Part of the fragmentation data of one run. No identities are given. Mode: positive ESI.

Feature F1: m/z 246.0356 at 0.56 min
M/Z rel_int
84.0463 121
85.0854 73
87.0452 73
101.0777 187
118.0838 183
128.0751 66
130.0471 66
148.0607 83
163.9382 80
168.0256 66
172.9869 90
173.9920 83
182.0761 93
184.0927 138
188.0957 90
200.0567 121
200.0965 97
209.0786 73
213.0982 104
215.1094 128
217.0260 73
223.0185 76
224.9242 107
226.1176 66
228.0367 100
228.0638 83
230.1012 90
246.0389 999

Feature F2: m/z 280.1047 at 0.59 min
M/Z rel_int
82.0618 49
84.0428 201
104.0516 255
122.0582 74
125.0929 40
126.0772 52
127.0391 70
130.0521 91
133.0294 187
135.0273 40
136.0508 74
145.0778 57
150.0572 999
151.0567 62
152.0494 59
153.0703 51
160.0569 43
168.0603 63
176.0793 49
177.0552 43
208.0336 59
216.0645 222
216.0946 57
261.0325 48
262.0681 130
278.1062 40

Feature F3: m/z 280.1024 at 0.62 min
M/Z rel_int
84.0421 202
102.0519 90
104.0509 241
130.0477 112
133.0310 477
150.0560 999
151.0602 102
158.0577 73
163.0215 63
168.0675 83
216.0694 89
239.8880 43
262.0746 94
265.1061 40
280.1045 40

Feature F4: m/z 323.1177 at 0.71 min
M/Z rel_int
121.0837 106
121.9903 73
128.0283 93
135.0909 89
167.0878 79
186.9761 69
207.0119 86
222.0401 69
236.0581 99
239.0635 76
245.0384 86
261.1223 83
262.0475 99
264.1267 73
267.1217 99
276.1012 222
280.1330 69
282.1253 86
285.0739 96
294.8759 86
301.0559 79
304.1409 73
306.1321 79
306.1791 103
318.2517 76
321.1368 73
321.1665 93
323.1206 999

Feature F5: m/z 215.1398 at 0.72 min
M/Z rel_int
116.0684 999
117.0724 141
120.0158 45
123.0746 45
146.9926 45
196.9749 44
198.0726 60
210.9949 68
215.1398 690

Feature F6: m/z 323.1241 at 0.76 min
M/Z rel_int
117.0502 76
145.0200 83
158.0775 46
160.0775 70
162.0739 57
166.0874 137
169.9908 96
177.0894 55
180.0710 57
183.0114 57
198.0765 55
210.0044 44
219.9739 57
222.0881 61
234.1213 57
247.0929 100
256.8941 50
259.0943 44
274.1301 46
275.8932 52
276.0868 55
281.0183 76
282.9077 79
292.1127 61
302.0540 46
317.0335 57
321.1534 63
323.1198 999

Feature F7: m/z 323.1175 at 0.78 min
M/Z rel_int
81.0307 90
107.0406 87
120.0410 63
120.0761 144
133.9692 84
144.0790 129
156.0661 72
180.0422 63
181.0920 63
182.0105 75
188.1059 72
191.0551 78
215.0891 87
218.1289 120
253.0250 99
261.0435 87
263.1198 84
263.1585 81
276.9657 87
279.0334 90
281.0164 195
283.0609 117
294.1075 129
296.1368 87
305.1223 120
306.1578 69
321.1074 123
323.1189 999

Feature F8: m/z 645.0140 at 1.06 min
M/Z rel_int
140.0650 282
175.0011 271
217.1000 315
221.0264 261
231.1180 239
260.0423 315
317.1160 250
321.1859 206
337.9843 206
383.8706 315
389.2086 217
457.5601 228
462.0782 228
488.1090 261
503.1094 413
541.3611 326
551.9877 206
558.3878 358
586.6392 282
603.0131 326
606.1490 239
609.9858 239
621.9111 217
637.9615 380
641.4761 217
642.6458 261
643.2607 217
645.0117 999

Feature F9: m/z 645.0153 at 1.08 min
M/Z rel_int
284.1339 526
296.9108 631
347.0253 500
357.1992 447
360.0304 999
374.9717 657
423.9262 578
431.9417 736
449.5491 500
457.9754 421
467.9214 657
481.1146 841
526.0637 552
536.6443 578
541.0475 684
593.5397 578
618.6754 736
642.1848 605

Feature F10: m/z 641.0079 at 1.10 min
M/Z rel_int
217.9130 589
255.0514 538
269.0071 538
311.9721 410
317.9902 692
335.9563 487
352.9685 640
393.9419 461
420.0077 435
433.1101 461
438.4981 615
462.9520 692
464.4384 666
465.9048 461
473.0323 999
474.0438 589
517.9632 538
531.1985 461
536.0511 640
610.0221 461
622.0124 512
623.0770 692
625.0401 897
638.9637 589

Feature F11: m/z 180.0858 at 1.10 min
M/Z rel_int
84.9600 163
102.9616 75
117.0548 79
129.9809 75
136.9572 85
138.0040 88
138.0688 239
165.0577 53
178.0695 113
180.0858 999

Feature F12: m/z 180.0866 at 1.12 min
M/Z rel_int
84.9628 75
103.0736 68
120.0495 103
120.0791 75
132.9556 68
136.0539 63
137.0430 51
148.9862 49
155.9728 51
157.9709 47
159.1025 112
161.0913 37
165.0840 72
170.0938 70
178.0390 96
178.0700 77
180.0877 999

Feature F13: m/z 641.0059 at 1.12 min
M/Z rel_int
241.1148 204
258.0991 329
272.9263 329
288.8264 216
301.0231 238
325.1306 397
329.9518 238
358.0834 250
359.4017 318
396.9748 284
407.9614 227
433.8827 295
439.1612 216
452.9694 318
458.7281 284
468.0691 307
468.8462 250
500.2404 227
532.2522 431
538.0183 238
555.1132 261
575.7912 216
602.0453 250
606.1619 238
619.9519 261
622.0577 261
637.9834 386
641.0057 999

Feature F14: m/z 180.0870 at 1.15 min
M/Z rel_int
92.0562 39
97.9882 36
136.0720 39
137.0475 82
137.9226 30
137.9549 38
150.0529 43
153.0091 41
163.9385 54
165.0661 150
180.0860 999

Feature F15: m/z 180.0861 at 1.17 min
M/Z rel_int
96.0474 42
97.9660 64
120.0534 87
126.9667 64
133.0861 57
136.0385 52
139.9614 94
151.0941 62
165.0748 82
171.9609 52
174.9809 77
180.0862 999

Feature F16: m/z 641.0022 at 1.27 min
M/Z rel_int
251.0887 479
274.0718 458
306.0011 500
311.0318 354
313.9604 687
331.2212 395
356.0319 437
378.9034 437
393.1638 458
397.1942 375
397.9792 645
413.2727 541
452.1724 437
454.0187 395
457.3779 458
459.0150 395
492.1243 603
498.0208 520
508.1385 624
513.9917 333
555.0347 333
565.4879 853
580.1607 603
602.0146 978
615.0041 458
622.0110 354
640.9989 999

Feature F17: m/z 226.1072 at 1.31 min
M/Z rel_int
83.0861 100
97.0729 112
126.0553 193
129.0989 106
138.1042 93
151.0734 74
156.0797 90
160.9686 77
161.0622 58
176.0099 55
190.0882 80
204.0031 80
204.9967 58
226.1057 999

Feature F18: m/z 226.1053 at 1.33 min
M/Z rel_int
84.0822 67
101.0559 69
117.9778 72
127.0623 103
130.0952 53
165.0518 67
166.9611 72
167.1380 67
176.0431 61
177.0488 92
180.0689 50
181.0707 83
182.0874 111
184.9735 69
185.0164 75
186.9570 72
197.1513 58
199.1039 58
206.0585 86
208.9919 58
209.1158 64
216.9058 75
216.9691 150
226.1079 999

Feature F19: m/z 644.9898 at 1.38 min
M/Z rel_int
80.9490 749
238.0417 749
339.8677 999
341.9413 624
359.9488 843
376.0092 531
390.9399 500
393.0193 500
395.1596 656
398.0254 656
423.0259 593
467.8798 718
486.0277 812
538.9140 593
572.9736 687
575.9920 749
585.6980 531
592.4113 937
600.1600 749
607.7087 874
619.5509 874
641.4991 812
641.5378 687

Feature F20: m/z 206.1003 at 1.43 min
M/Z rel_int
118.0623 75
119.0667 46
132.0844 63
142.0615 50
143.0734 61
144.0802 78
146.0592 381
159.0891 165
170.0724 48
188.0684 999
189.0767 215

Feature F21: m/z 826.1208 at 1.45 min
M/Z rel_int
186.9552 58
187.0757 83
188.0676 214
189.0705 124
203.0966 76
205.0839 66
205.1025 88
206.0831 63
209.9619 68
245.9308 56
309.9240 58
310.8943 54
336.0744 51
372.9632 51
379.0293 56
407.0435 54
415.9251 54
436.9854 51
444.9719 51
454.0816 58
540.0105 93
549.0753 83
585.1509 56
622.0291 999
623.0292 85
644.0226 61
648.7835 61
668.5191 88

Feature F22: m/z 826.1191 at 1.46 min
M/Z rel_int
184.0404 51
188.0708 230
204.0838 57
205.0936 313
206.1043 65
226.9750 47
247.1139 46
289.9453 51
319.0270 66
332.9136 44
349.9624 44
356.9660 53
373.9624 46
449.0964 49
455.9950 47
498.9755 42
512.0038 42
516.8874 49
522.4196 66
622.0277 999
623.0359 133
624.0364 106
679.0912 63
713.2117 42
719.3705 47

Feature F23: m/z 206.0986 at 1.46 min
M/Z rel_int
117.0589 74
118.0645 182
142.0606 46
144.0769 112
146.0583 465
147.0615 41
159.0897 71
170.0600 119
188.0697 999
189.0713 151

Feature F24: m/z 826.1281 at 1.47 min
M/Z rel_int
188.0664 212
205.0949 321
206.0990 56
232.9269 45
244.9355 40
246.9154 86
254.9302 43
269.9386 68
272.9635 43
286.8364 51
289.9478 40
301.1198 43
317.1424 60
352.9390 71
393.9687 60
475.9993 48
478.9803 59
539.9975 63
583.1470 42
621.9539 45
622.0269 999
623.0360 147
624.0163 56
644.0016 40
708.5974 46
773.1248 52

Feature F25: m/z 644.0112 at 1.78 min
M/Z rel_int
120.9982 55
219.0621 50
264.9312 52
284.0608 87
317.1074 67
326.9968 67
343.0060 52
358.0641 72
366.1147 42
369.3947 102
377.1417 55
409.1000 55
442.4265 100
477.6948 57
492.1043 85
518.0105 62
536.2763 70
540.0070 77
544.6004 82
598.9706 60
619.0257 67
623.0999 52
624.2532 77
624.5886 97
626.1000 47
626.1595 62
641.9940 70
644.0126 999

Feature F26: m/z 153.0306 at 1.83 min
M/Z rel_int
102.0172 62
103.0364 144
107.0176 85
114.9673 62
120.0253 60
122.0420 117
129.0275 186
130.0324 104
133.0312 425
134.0313 72
142.0352 348
146.1618 67
153.0307 999

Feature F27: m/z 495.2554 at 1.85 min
M/Z rel_int
116.0682 186
141.0757 65
165.0553 65
176.0850 60
203.0459 65
210.8338 63
216.9956 60
221.1462 60
229.1547 999
230.1481 154
240.0172 45
245.0901 40
256.1141 48
266.0243 88
284.0861 48
296.0764 45
301.0705 53
309.1037 75
321.0286 48
327.0901 58
371.0427 58
408.0085 65
415.1950 81
449.1685 50
458.0833 88
475.1795 70
477.2010 65
492.2225 63

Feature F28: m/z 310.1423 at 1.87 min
M/Z rel_int
101.0597 274
131.0617 239
137.0659 239
161.0443 177
166.0692 310
167.1069 239
169.0186 212
176.0029 248
177.0674 195
179.0705 221
185.0944 265
194.0400 212
195.1142 203
211.0994 239
215.1358 212
223.0969 230
228.0789 221
238.0454 230
253.0685 999
257.9941 239
258.0228 195
265.1181 256
270.9866 212
279.1237 195
291.1201 362
293.0850 451
305.1387 248
308.1108 371

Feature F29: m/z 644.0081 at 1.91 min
M/Z rel_int
127.0355 65
167.0496 79
232.9544 79
261.9095 68
291.0314 71
321.0843 55
327.1233 63
351.9592 76
352.0164 82
385.0840 44
402.1761 82
410.8806 49
433.8797 104
470.4728 96
474.0306 93
484.9641 57
491.0300 60
516.9276 120
534.0317 49
561.9953 46
574.0795 55
602.0021 139
604.8061 65
622.0345 63
625.1632 76
641.0067 183
641.4986 65
644.0156 999

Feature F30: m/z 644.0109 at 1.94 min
M/Z rel_int
215.0918 78
241.0323 101
246.0721 91
249.0333 85
259.1166 75
260.9875 85
267.0191 72
286.9296 72
291.8401 118
299.0813 82
328.1208 72
397.0601 69
407.0961 95
416.0338 91
437.2320 69
445.1310 69
445.9270 69
459.1407 72
514.2128 98
524.2098 69
563.5219 69
582.0072 69
590.1242 75
602.0245 222
616.0468 75
641.0116 245
642.2385 95
644.0109 999

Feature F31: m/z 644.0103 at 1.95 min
M/Z rel_int
125.9906 46
178.0331 46
229.9124 49
269.0782 53
295.0437 77
311.0977 49
351.0905 70
394.0609 53
396.1423 65
413.0457 56
432.0783 51
439.1002 53
459.6516 107
460.1060 49
477.9789 84
499.4014 58
519.0468 116
519.1945 58
538.0032 74
557.6243 65
561.9959 67
588.8902 53
597.0198 63
601.9754 56
602.0085 88
640.9920 137
642.2267 56
644.0133 999

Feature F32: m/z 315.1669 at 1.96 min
M/Z rel_int
87.0420 138
107.0475 65
112.0875 49
116.0539 49
145.0493 55
150.1078 53
155.0878 53
171.0630 61
175.1028 53
180.0747 63
188.0582 53
188.0992 65
202.0671 55
216.0616 61
240.8733 57
246.9662 95
253.1095 57
257.0309 49
259.0893 93
263.1548 118
270.1120 89
296.1093 109
297.1416 93
307.1090 65
313.1151 51
313.1533 79
313.1775 101
315.1667 999

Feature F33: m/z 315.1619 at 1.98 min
M/Z rel_int
87.0431 198
88.0486 74
111.0468 92
131.0696 174
146.0892 92
147.0518 83
150.0602 112
160.0732 71
167.0388 100
175.0965 189
188.1008 186
189.1109 71
199.1339 74
203.0855 80
208.0987 163
223.1441 92
251.0964 86
262.0543 83
263.1485 254
268.1051 100
272.0984 95
273.0639 86
277.1381 83
281.1086 103
291.0484 74
296.1189 80
313.1446 157
315.1649 999

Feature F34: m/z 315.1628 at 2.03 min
M/Z rel_int
87.0448 226
98.0919 67
102.0633 99
115.0883 75
128.0719 62
175.0408 83
175.0962 252
180.1105 62
184.0733 67
196.0220 67
196.1200 83
220.1324 65
235.1042 65
241.1177 80
250.0985 67
253.9653 70
255.2321 65
263.0768 75
263.1528 218
268.1208 88
269.0452 86
269.0870 93
280.0660 70
281.1599 83
292.9655 73
297.1552 91
299.1484 67
315.1668 999

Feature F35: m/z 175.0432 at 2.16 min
M/Z rel_int
82.0163 14
91.0194 10
98.0128 13
120.0242 20
121.0223 12
126.0440 77
129.0311 10
130.0196 10
132.0443 13
133.0320 65
134.0653 13
137.0344 11
141.0513 11
142.0375 37
143.0145 13
146.0412 180
147.0813 11
151.0258 13
155.0456 229
156.0450 12
163.0264 14
175.0427 999

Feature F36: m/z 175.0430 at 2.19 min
M/Z rel_int
117.0373 16
126.0433 43
133.0324 42
135.0479 22
142.0396 31
146.0412 187
155.0460 257
156.0448 12
175.0434 999

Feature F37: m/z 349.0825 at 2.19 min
M/Z rel_int
115.0041 13
121.0007 8
133.0164 9
157.0178 9
159.0328 36
163.0265 31
175.0271 22
177.0427 123
189.0406 17
195.0537 86
198.1109 8
203.0570 28
205.0396 13
207.0515 17
219.0500 18
221.0674 80
233.0633 9
239.0770 32
247.0514 20
251.0797 22
265.0975 31
291.0730 111
295.7115 11
305.0872 9
315.1409 9
347.1000 9
347.1671 148
349.0831 999

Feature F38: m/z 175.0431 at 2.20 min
M/Z rel_int
91.0252 10
120.0261 16
126.0427 50
133.0118 17
133.0320 76
135.0480 30
136.0192 21
142.0394 16
146.0408 214
155.0460 235
163.0289 16
175.0429 999

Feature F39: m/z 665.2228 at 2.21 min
M/Z rel_int
297.0905 227
311.1382 42
333.1157 461
334.1179 53
349.0815 42
355.0963 999
356.0992 273

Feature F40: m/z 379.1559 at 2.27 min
M/Z rel_int
303.1417 78
361.1463 999
362.1508 186
377.1429 190

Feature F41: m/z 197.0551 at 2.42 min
M/Z rel_int
84.9985 17
98.0112 11
120.0267 11
126.0436 52
132.0424 21
133.0317 48
139.0498 72
146.0403 115
148.0555 18
155.0467 85
168.0530 260
175.0811 16
176.0867 11
177.0592 15
187.0210 11
197.0565 999

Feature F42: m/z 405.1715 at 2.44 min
M/Z rel_int
87.0424 102
130.0645 49
132.0695 51
133.0845 81
149.0497 68
159.0140 53
184.0231 51
185.0429 54
202.0999 49
213.0505 56
215.1414 51
216.0634 51
221.0992 49
222.0705 54
234.1095 53
284.0844 59
290.0215 56
299.0730 51
305.1594 47
308.0532 53
323.9293 56
351.2023 117
360.1215 47
378.1820 71
388.1049 58
389.1520 81
403.1982 114
405.1730 999

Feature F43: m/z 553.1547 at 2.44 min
M/Z rel_int
112.0377 45
210.9413 41
256.0648 58
265.1106 58
270.9271 60
343.1723 49
357.0478 52
392.1187 45
405.1873 41
427.2152 54
473.1167 44
473.1959 999
474.2010 249
507.1141 48
511.1381 41
538.1916 45
550.2607 49
551.0080 41
551.1785 90
553.1514 556

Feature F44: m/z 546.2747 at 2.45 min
M/Z rel_int
139.0750 48
183.0609 50
203.0594 81
218.0980 39
218.1257 34
221.1297 38
245.0666 37
246.0752 52
251.1556 48
252.1558 34
277.0932 58
286.8887 45
294.1086 37
393.2037 58
451.2202 371
452.2220 119
467.1322 49
467.1735 82
469.1823 55
481.2500 61
482.2565 49
497.1381 45
517.2383 46
526.1704 40
543.2474 50
544.1631 42
544.2300 84
546.2770 999

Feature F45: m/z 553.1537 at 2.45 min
M/Z rel_int
165.9921 46
190.0654 49
267.1620 42
287.1379 48
294.0693 41
319.1013 70
341.0527 51
350.0896 46
382.1222 55
393.4820 49
401.1429 69
407.1692 49
408.9366 48
432.0512 46
441.1893 41
460.8481 61
473.1971 999
474.1998 304
474.2961 49
475.1981 130
550.1758 79
550.2795 42
551.2366 54
553.1494 440

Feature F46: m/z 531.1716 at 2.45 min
M/Z rel_int
158.0125 47
173.1140 46
192.1044 41
208.9664 46
237.0930 52
293.0252 43
300.1054 49
326.0805 55
347.1306 41
361.1494 47
384.1011 43
385.1360 50
393.2062 69
400.1644 59
405.1620 41
437.2347 47
451.2127 999
452.2171 232
453.2248 93
457.0505 46
465.1859 41
497.1607 55
512.2221 41
512.2664 52
515.2331 44
528.2553 46
529.1879 128
529.6249 46

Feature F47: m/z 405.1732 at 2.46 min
M/Z rel_int
82.0610 92
103.0376 112
116.0644 82
131.0719 107
137.0462 67
143.1187 112
164.1057 77
173.0765 104
177.0787 92
189.0650 64
194.1103 64
205.0988 74
207.0784 72
207.1152 69
240.1290 77
259.0465 74
259.0743 82
300.1642 94
319.1316 117
340.0176 67
342.0908 107
349.1796 119
356.0648 94
377.1317 94
377.1772 134
389.1612 64
403.1830 87
405.1706 999

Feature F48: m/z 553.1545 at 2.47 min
M/Z rel_int
177.0130 47
211.0186 44
273.9821 55
279.1304 61
281.1553 60
297.1367 42
307.0343 47
309.1452 45
338.1324 53
403.1809 47
405.2068 66
436.2615 42
442.1268 41
449.1193 42
467.2715 55
470.6716 50
473.1951 999
474.1670 47
474.2075 133
474.2730 70
475.1706 72
533.1800 53
550.2534 47
551.3040 41
553.1545 330

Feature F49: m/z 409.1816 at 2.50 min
M/Z rel_int
349.1831 118
407.1885 999
409.1856 157

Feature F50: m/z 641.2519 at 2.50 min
M/Z rel_int
89.0593 124
133.0850 233
156.0097 125
177.1114 85
271.0297 118
371.2268 999
372.2283 132

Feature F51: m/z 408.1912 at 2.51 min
M/Z rel_int
349.1826 512
350.1868 90
408.1917 999

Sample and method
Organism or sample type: Homo sapiens
Instrument: maXis impact HD
Method: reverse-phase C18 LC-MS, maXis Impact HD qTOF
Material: stool (fecal swab)
Extract: 90% ethanol-water
Study: American Gut Phase 1 - Metabolomics
Keywords: human, stool, fecal, metabolome
Repository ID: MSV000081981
